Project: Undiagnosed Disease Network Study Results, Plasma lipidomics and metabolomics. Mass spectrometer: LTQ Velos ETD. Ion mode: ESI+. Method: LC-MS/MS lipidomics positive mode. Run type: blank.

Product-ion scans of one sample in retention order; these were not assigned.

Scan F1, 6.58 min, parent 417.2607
97.0821 0.074;
99.0267 0.130;
111.1126 0.073;
113.0826 0.091;
123.0283 0.097;
157.0408 0.160;
341.1859 0.187;
383.1588 0.169;
400.4291 0.392;
401.2341 1.000

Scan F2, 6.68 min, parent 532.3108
403.2366 0.198;
419.3159 0.121;
445.3758 0.095;
473.4829 0.343;
475.3957 0.210;
497.3807 0.188;
514.8135 0.316;
515.4882 1.000;
516.3438 0.436;
524.9078 0.471

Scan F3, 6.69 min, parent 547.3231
417.1645 0.130;
459.3119 0.111;
485.3213 0.121;
487.3159 0.255;
489.3176 0.126;
511.3562 0.115;
512.3501 0.167;
528.7598 0.221;
529.5181 1.000;
530.3873 0.601

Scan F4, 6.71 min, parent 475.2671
113.1383 0.078;
123.0597 0.070;
157.0696 0.064;
346.3076 0.083;
399.2783 0.063;
420.2787 0.058;
441.2738 0.152;
457.4408 0.126;
458.5596 0.350;
459.2788 1.000

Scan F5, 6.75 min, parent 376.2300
97.0814 0.143;
99.0637 0.380;
101.0707 0.092;
141.0999 0.087;
157.0363 0.527;
299.1729 0.097;
316.1475 0.106;
341.1736 0.411;
358.4093 0.391;
359.2330 1.000

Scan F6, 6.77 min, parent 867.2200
554.0263 0.577;
597.9333 0.133;
642.1116 0.288;
686.1039 0.492;
730.3094 0.121;
737.4861 0.124;
779.6195 0.041;
807.4900 0.062;
848.9725 0.080;
850.1886 1.000

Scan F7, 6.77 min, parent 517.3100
97.0648 0.684;
123.0420 0.901;
123.0805 0.643;
181.0840 1.000;
195.0996 0.854;
197.0782 0.800;
255.1239 0.761;
327.1781 0.544;
465.3736 0.468;
499.4182 0.747

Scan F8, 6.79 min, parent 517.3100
387.2300 0.232;
429.1917 0.111;
457.3141 0.204;
459.2073 0.262;
471.3816 0.117;
473.4162 0.122;
481.3785 0.112;
482.3756 0.190;
499.3061 1.000;
500.2737 0.458

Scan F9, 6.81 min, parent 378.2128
97.0924 0.327;
99.0587 0.626;
101.1225 0.291;
113.0955 0.387;
115.1245 0.538;
123.0900 0.375;
141.1739 0.324;
157.1610 0.461;
360.2712 1.000;
361.2897 0.819

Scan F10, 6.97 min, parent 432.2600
99.0693 0.047;
113.0180 0.055;
123.1072 0.040;
171.1554 0.043;
302.2255 0.064;
322.8185 0.036;
355.2794 0.042;
381.1949 0.052;
397.3219 0.108;
415.2337 1.000

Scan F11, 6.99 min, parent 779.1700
554.0874 0.104;
641.9909 0.095;
649.4714 0.043;
686.1190 0.260;
719.4843 0.030;
730.2621 0.045;
760.5958 0.031;
762.1183 1.000

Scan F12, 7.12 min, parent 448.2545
99.0719 0.225;
141.0741 0.383;
169.0448 0.228;
289.1626 0.257;
290.1741 0.261;
318.2038 0.304;
413.2755 0.300;
430.4668 0.599;
431.2851 1.000;
439.8942 0.209

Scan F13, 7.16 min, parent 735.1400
675.3964 0.031;
686.1353 0.113;
716.6140 0.034;
718.1099 1.000

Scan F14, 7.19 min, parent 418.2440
109.1012 0.044;
123.0805 0.086;
307.1098 0.055;
331.2971 0.068;
335.8314 0.033;
360.8395 1.000;
363.1698 0.047;
401.3067 0.081;
402.0573 0.394;
403.0607 0.052

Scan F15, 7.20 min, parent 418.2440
275.2524 0.064;
331.2813 0.145;
359.1882 0.122;
361.1232 0.125;
363.1756 0.498;
373.3499 0.090;
375.3358 0.076;
383.2399 0.076;
401.3220 1.000;
402.2784 0.234

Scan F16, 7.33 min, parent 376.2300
99.0416 0.377;
111.0237 0.079;
113.1209 0.123;
157.0139 0.464;
169.1958 0.076;
299.1208 0.079;
316.2054 0.124;
341.1526 0.351;
358.3610 0.309;
359.1775 1.000

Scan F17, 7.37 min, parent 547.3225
417.2909 0.130;
459.2663 0.113;
487.2823 0.186;
489.2685 0.123;
503.3982 0.086;
511.4722 0.098;
512.3607 0.122;
528.4832 0.156;
529.3989 1.000;
530.3271 0.636

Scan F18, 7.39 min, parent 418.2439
305.2494 0.060;
331.3288 0.142;
359.2061 0.164;
361.1967 0.145;
363.1721 0.375;
373.4182 0.076;
383.2988 0.085;
384.2678 0.057;
401.2937 1.000;
402.1726 0.223

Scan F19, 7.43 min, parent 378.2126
97.0441 0.420;
99.0836 0.543;
101.1187 0.274;
111.0992 0.448;
115.1273 0.471;
123.1662 0.296;
157.0868 0.365;
248.1562 0.417;
360.2315 1.000;
361.1945 0.590

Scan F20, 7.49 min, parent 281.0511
123.0617 0.089;
193.2009 0.093;
207.1375 0.040;
221.1311 0.127;
223.0938 0.091;
235.1129 0.180;
239.1285 0.059;
245.1433 0.184;
262.2849 0.062;
263.1717 1.000

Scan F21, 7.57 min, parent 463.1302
363.1866 0.083;
403.2489 0.242;
405.2895 0.130;
417.4207 0.106;
419.3935 0.073;
427.4428 0.108;
444.4284 0.148;
445.3800 1.000;
446.2472 0.242;
454.8748 0.075

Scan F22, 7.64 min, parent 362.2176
97.1365 0.131;
99.0392 0.112;
111.0716 0.076;
113.0484 0.137;
115.0473 0.080;
157.0997 0.087;
181.0451 0.061;
327.2723 0.061;
344.1664 0.303;
345.2393 1.000

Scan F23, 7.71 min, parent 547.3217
417.3124 0.267;
459.3782 0.185;
487.2992 0.243;
489.3478 0.168;
503.4375 0.095;
511.2559 0.130;
512.3676 0.098;
528.7119 0.127;
529.4529 1.000;
530.3799 0.593

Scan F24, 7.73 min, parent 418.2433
275.1955 0.079;
289.2123 0.060;
331.2885 0.114;
359.1330 0.130;
361.1635 0.155;
363.1784 0.276;
383.3952 0.146;
384.3476 0.082;
401.2565 1.000;
402.1552 0.233

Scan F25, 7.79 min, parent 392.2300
97.1102 0.149;
99.0584 0.296;
113.0226 0.314;
149.0752 0.208;
157.1203 0.184;
280.1426 0.200;
357.2278 0.255;
373.4366 0.203;
374.3104 0.858;
375.3232 1.000

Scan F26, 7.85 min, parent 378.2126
97.0973 0.218;
99.0436 0.488;
101.1152 0.236;
112.9801 0.422;
115.0705 0.418;
157.0827 0.288;
248.1679 0.387;
318.1617 0.217;
360.2485 1.000;
361.2189 0.714

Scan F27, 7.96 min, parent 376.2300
97.1259 0.118;
99.0559 0.350;
113.0405 0.093;
115.1321 0.093;
123.0476 0.087;
157.0697 0.477;
299.1706 0.086;
341.2971 0.454;
358.4334 0.372;
359.1953 1.000

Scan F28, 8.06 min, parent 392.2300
97.1230 0.182;
99.1007 0.280;
113.0654 0.212;
149.0447 0.330;
157.0653 0.273;
279.3031 0.146;
356.2564 0.178;
357.2772 0.375;
374.3464 0.977;
375.2192 1.000

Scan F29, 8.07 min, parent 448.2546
99.0784 0.236;
115.0531 0.195;
141.1534 0.382;
169.1469 0.229;
290.1914 0.265;
318.2879 0.348;
371.1624 0.219;
413.3315 0.393;
430.3871 0.469;
431.2621 1.000

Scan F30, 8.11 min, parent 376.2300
97.0772 0.083;
99.0526 0.383;
123.0776 0.075;
157.0364 0.503;
169.1090 0.103;
299.1830 0.108;
316.1503 0.095;
341.1602 0.327;
358.3166 0.313;
359.1810 1.000
